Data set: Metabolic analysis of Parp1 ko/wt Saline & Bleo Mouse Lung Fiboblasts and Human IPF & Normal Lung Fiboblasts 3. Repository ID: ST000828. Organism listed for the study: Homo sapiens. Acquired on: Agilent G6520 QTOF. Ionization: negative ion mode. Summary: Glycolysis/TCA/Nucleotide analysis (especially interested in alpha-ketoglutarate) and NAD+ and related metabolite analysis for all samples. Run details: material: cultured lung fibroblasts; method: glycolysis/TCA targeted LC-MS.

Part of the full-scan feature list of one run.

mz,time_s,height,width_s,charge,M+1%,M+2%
341.013,380,6.2e2,9,-,-,-
417.071,381,7.1e2,18,-,-,-
305.244,381,6.4e2,8,-,-,-
378.086,381,5.8e2,10,-,-,-
271.083,381,5.8e2,20,-,-,-
684.603,381,5.6e2,33,-,-,-
1008.010,382,9.4e2,7,1,37,-
325.018,382,9.3e2,17,-,-,-
279.232,382,8.2e2,17,-,-,-
262.054,384,9.3e2,8,-,-,-
142.020,384,8.2e2,9,-,-,-
158.123,384,6.5e2,7,-,-,-
121.035,385,1.3e3,9,-,-,-
305.019,385,1.0e3,16,-,-,-
344.131,385,7.7e2,9,-,-,-
253.132,385,7.7e2,22,-,-,-
205.086,385,7.2e2,20,-,-,-
235.179,386,9.2e2,35,-,-,-
222.030,386,7.7e2,39,-,-,-
263.052,387,1.2e3,22,-,-,-
969.001,387,7.4e2,15,-,-,-
1034.990,387,6.7e2,59,-,-,-
152.933,388,5.9e2,29,-,-,-
387.015,388,5.6e2,12,-,-,-
325.019,389,7.0e2,6,-,-,-
193.050,390,1.3e3,8,1,19,-
208.071,390,1.2e3,54,-,-,-
116.970,391,1.2e3,6,-,-,-
138.019,391,1.1e3,41,-,-,-
166.075,391,9.4e2,22,-,-,-
223.022,391,6.6e2,11,-,-,-
376.138,392,7.5e2,8,-,-,-
258.919,392,6.5e2,12,-,-,-
978.977,393,1.1e3,167,-,-,-
185.029,393,1.1e3,19,-,-,-
1008.007,393,9.5e2,5,-,-,-
174.991,394,8.7e2,22,-,-,-
269.245,394,7.9e2,17,-,-,-
248.042,395,1.3e3,43,-,-,-
299.005,395,8.3e2,9,-,-,-
